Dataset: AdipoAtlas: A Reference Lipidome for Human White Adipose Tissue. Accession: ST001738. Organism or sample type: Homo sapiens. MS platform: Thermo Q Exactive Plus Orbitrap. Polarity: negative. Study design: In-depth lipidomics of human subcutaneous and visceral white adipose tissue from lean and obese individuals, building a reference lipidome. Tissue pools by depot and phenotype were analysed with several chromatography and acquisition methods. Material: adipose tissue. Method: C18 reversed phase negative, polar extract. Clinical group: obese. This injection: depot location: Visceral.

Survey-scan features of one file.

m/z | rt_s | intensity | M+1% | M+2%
656.783 | 1659 | 7.2e4 | - | -
548.755 | 1659 | 5.7e4 | - | -
588.796 | 1659 | 5.4e4 | - | -
208.832 | 1660 | 1.0e6 | - | -
110.943 | 1660 | 3.2e5 | - | -
226.918 | 1660 | 2.7e5 | - | -
168.837 | 1660 | 1.8e5 | - | -
212.827 | 1660 | 9.3e4 | - | -
438.805 | 1660 | 8.3e4 | - | -
528.821 | 1660 | 5.6e4 | - | -
616.742 | 1660 | 4.7e4 | - | -
178.977 | 1661 | 9.2e5 | - | -
328.880 | 1661 | 5.5e5 | 6 | 58
210.829 | 1661 | 3.4e5 | - | -
114.938 | 1661 | 1.3e5 | - | -
436.807 | 1661 | 9.9e4 | - | -
460.835 | 1661 | 9.8e4 | - | -
418.797 | 1661 | 8.9e4 | - | -
222.899 | 1661 | 7.4e4 | - | -
568.762 | 1661 | 4.3e4 | - | -
589.794 | 1661 | 3.9e4 | - | -
252.822 | 1661 | 2.7e5 | - | -
180.912 | 1661 | 2.2e5 | - | -
332.876 | 1661 | 1.9e5 | - | -
249.978 | 1661 | 1.2e5 | - | -
396.868 | 1661 | 1.0e5 | - | -
440.803 | 1661 | 7.4e4 | - | -
398.864 | 1661 | 6.7e4 | - | -
486.785 | 1661 | 5.7e4 | - | -
717.754 | 1661 | 5.0e4 | - | -
785.741 | 1661 | 4.5e4 | - | -
284.890 | 1661 | 4.3e4 | - | -
201.864 | 1661 | 4.2e4 | - | -
334.837 | 1661 | 4.2e4 | - | -
400.863 | 1661 | 4.1e4 | - | -
154.933 | 1662 | 4.0e5 | - | -
238.893 | 1662 | 3.2e5 | - | -
198.922 | 1662 | 3.0e5 | - | -
202.918 | 1662 | 1.2e5 | - | -
655.784 | 1662 | 1.1e5 | - | -
587.796 | 1662 | 8.9e4 | - | -
352.869 | 1662 | 8.2e4 | - | -
657.782 | 1662 | 5.3e4 | - | -
119.951 | 1662 | 4.1e4 | - | -
216.863 | 1662 | 9.1e5 | 2 | 87
156.929 | 1662 | 2.4e5 | 18 | 72
200.919 | 1662 | 1.7e5 | - | -
354.844 | 1662 | 5.7e4 | - | -
330.838 | 1662 | 5.2e4 | - | -
356.842 | 1662 | 3.9e4 | - | -
695.723 | 1662 | 3.8e4 | - | -
260.852 | 1663 | 2.1e5 | - | -
240.891 | 1663 | 1.4e5 | - | -
191.861 | 1663 | 7.1e4 | - | -
126.867 | 1663 | 6.8e4 | - | -
352.847 | 1663 | 5.4e4 | - | -
459.836 | 1663 | 5.0e4 | - | -
376.834 | 1663 | 4.5e4 | - | -
212.882 | 1663 | 4.1e4 | - | -
132.879 | 1663 | 3.0e5 | - | -
284.881 | 1663 | 1.9e5 | - | -
220.859 | 1663 | 1.9e5 | - | -
189.863 | 1663 | 8.1e4 | - | -
550.791 | 1663 | 6.5e4 | - | -
723.771 | 1663 | 5.0e4 | - | -
110.943 | 1664 | 3.6e5 | - | -
176.869 | 1664 | 3.6e5 | - | -
329.879 | 1664 | 1.7e5 | - | -
223.824 | 1664 | 1.2e5 | - | -
225.822 | 1664 | 1.1e5 | - | -
210.884 | 1664 | 1.0e5 | - | -
437.806 | 1664 | 8.8e4 | - | -
549.792 | 1664 | 7.9e4 | - | -
633.753 | 1664 | 7.4e4 | - | -
105.936 | 1664 | 7.0e4 | - | -
128.866 | 1664 | 6.6e4 | - | -
567.763 | 1664 | 5.4e4 | - | -
374.837 | 1664 | 5.0e4 | - | -
264.849 | 1664 | 4.6e4 | - | -
152.925 | 1664 | 1.1e6 | - | -
178.977 | 1664 | 9.9e5 | - | -
327.881 | 1664 | 3.9e5 | - | -
395.868 | 1664 | 2.5e5 | - | -
525.826 | 1664 | 1.7e5 | - | -
503.795 | 1664 | 1.2e5 | 24 | 106
457.838 | 1664 | 1.1e5 | - | -
593.813 | 1664 | 9.9e4 | - | -
527.823 | 1664 | 8.8e4 | - | -
551.790 | 1664 | 7.6e4 | - | -
635.751 | 1664 | 6.7e4 | - | -
463.795 | 1664 | 5.7e4 | - | -
328.840 | 1664 | 5.0e4 | - | -
324.852 | 1664 | 4.9e4 | - | -
595.811 | 1664 | 4.6e4 | - | -
154.923 | 1665 | 5.3e5 | - | -
282.883 | 1665 | 4.0e5 | - | -
176.923 | 1665 | 1.8e5 | - | -
350.870 | 1665 | 1.8e5 | - | -
262.851 | 1665 | 1.8e5 | - | -
333.837 | 1665 | 1.2e5 | - | -
288.839 | 1665 | 1.1e5 | - | -
435.808 | 1665 | 9.9e4 | - | -
146.876 | 1665 | 4.6e4 | - | -
553.787 | 1665 | 4.5e4 | - | -
326.849 | 1665 | 4.1e4 | - | -
266.910 | 1665 | 4.0e4 | - | -
548.793 | 1665 | 7.3e4 | - | -
565.766 | 1665 | 6.8e4 | - | -
454.809 | 1665 | 6.5e4 | - | -
720.688 | 1665 | 3.6e4 | - | -
197.923 | 1666 | 1.7e5 | - | -
155.931 | 1666 | 9.3e4 | - | -
452.810 | 1666 | 6.4e4 | - | -
290.838 | 1666 | 5.7e4 | - | -
397.866 | 1666 | 1.2e5 | - | -
127.924 | 1666 | 1.1e5 | - | -
169.915 | 1666 | 5.0e4 | - | -
266.809 | 1666 | 4.9e4 | - | -
323.852 | 1666 | 3.9e4 | - | -
125.926 | 1667 | 2.4e5 | - | -
109.939 | 1667 | 5.6e4 | - | -
188.868 | 1667 | 4.5e4 | - | -
373.837 | 1667 | 4.2e4 | - | -
132.966 | 1667 | 4.1e4 | - | -
272.854 | 1667 | 3.8e4 | - | -
190.866 | 1667 | 3.7e4 | - | -
161.885 | 1667 | 1.0e5 | - | -
222.911 | 1667 | 4.5e4 | - | -
531.782 | 1667 | 4.4e4 | - | -
144.878 | 1667 | 4.0e4 | - | -
153.933 | 1668 | 1.9e5 | - | -
335.836 | 1668 | 5.3e4 | - | -
571.782 | 1668 | 4.3e4 | - | -
268.807 | 1668 | 4.2e4 | - | -
375.836 | 1668 | 3.9e4 | - | -
178.977 | 1669 | 1.0e6 | - | -
163.882 | 1669 | 4.9e4 | - | -
257.785 | 1669 | 4.8e4 | - | -
227.819 | 1669 | 3.8e4 | - | -
199.921 | 1670 | 7.7e4 | - | -
205.877 | 1670 | 6.1e4 | - | -
160.897 | 1670 | 7.3e4 | - | -
401.824 | 1670 | 6.1e4 | - | -
159.887 | 1671 | 2.6e5 | - | -
203.879 | 1671 | 1.2e5 | - | -
424.814 | 1671 | 4.1e4 | - | -
186.905 | 1671 | 3.7e4 | - | -
463.855 | 1672 | 1.1e5 | - | -
159.889 | 1672 | 1.0e5 | - | -
356.827 | 1672 | 6.4e4 | - | -
161.887 | 1672 | 4.5e4 | - | -
265.910 | 1673 | 4.1e4 | - | -
220.913 | 1675 | 1.0e5 | - | -
465.853 | 1675 | 5.2e4 | - | -
161.884 | 1675 | 6.0e4 | - | -
259.783 | 1677 | 5.2e4 | - | -
100.905 | 1677 | 7.4e5 | - | -
469.812 | 1677 | 4.0e4 | - | -
441.825 | 1678 | 3.8e4 | - | -
271.867 | 1679 | 4.7e4 | - | -
226.869 | 1680 | 6.7e4 | - | -
339.854 | 1681 | 4.5e4 | - | -
531.843 | 1682 | 4.0e4 | - | -
100.905 | 1682 | 7.0e5 | - | -
202.798 | 1682 | 1.0e5 | - | -
335.896 | 1684 | 7.2e4 | - | -
288.900 | 1685 | 6.4e4 | - | -
238.893 | 1686 | 7.6e4 | - | -
194.927 | 1686 | 3.7e4 | - | -
238.894 | 1688 | 6.5e4 | - | -
100.905 | 1689 | 6.5e5 | - | -
294.856 | 1690 | 4.2e4 | - | -
272.899 | 1692 | 5.3e4 | - | -
333.898 | 1692 | 1.5e5 | - | -
336.655 | 1696 | 5.5e4 | - | -
100.905 | 1698 | 5.5e5 | - | -
112.985 | 1698 | 1.0e6 | - | -
216.909 | 1698 | 9.2e4 | - | -
401.885 | 1698 | 6.5e4 | - | -
134.866 | 1702 | 3.7e5 | - | -
528.456 | 1704 | 3.7e4 | - | -
530.454 | 1705 | 3.7e4 | - | -
202.798 | 1706 | 5.0e4 | - | -
260.873 | 1707 | 3.7e4 | - | -
164.842 | 1708 | 1.3e5 | - | -
112.985 | 1709 | 1.1e6 | - | -
236.759 | 1710 | 3.8e5 | - | -
202.798 | 1713 | 3.7e4 | - | -
164.842 | 1714 | 9.9e4 | - | -
164.842 | 1716 | 9.4e4 | - | -
100.905 | 1720 | 3.9e5 | - | -
164.842 | 1727 | 6.1e4 | - | -
164.842 | 1730 | 6.2e4 | - | -
164.842 | 1736 | 4.7e4 | - | -
164.842 | 1741 | 4.0e4 | - | -
169.833 | 1751 | 6.9e4 | - | -
198.803 | 1756 | 9.1e4 | - | -
198.803 | 1769 | 7.9e4 | - | -
198.803 | 1774 | 6.3e4 | - | -
198.803 | 1776 | 6.6e4 | - | -
198.803 | 1779 | 5.6e4 | - | -
198.803 | 1786 | 6.0e4 | - | -
198.803 | 1797 | 4.8e4 | - | -
198.803 | 1799 | 5.3e4 | - | -
198.803 | 1802 | 5.1e4 | - | -
198.803 | 1806 | 4.7e4 | - | -
198.803 | 1824 | 4.1e4 | - | -
198.803 | 1832 | 4.4e4 | - | -
198.803 | 1864 | 3.6e4 | - | -
134.865 | 1941 | 1.1e6 | - | -
134.865 | 1983 | 9.4e5 | - | -
134.865 | 1985 | 9.6e5 | - | -
134.865 | 1991 | 1.1e6 | - | -
134.865 | 2035 | 1.0e6 | - | -
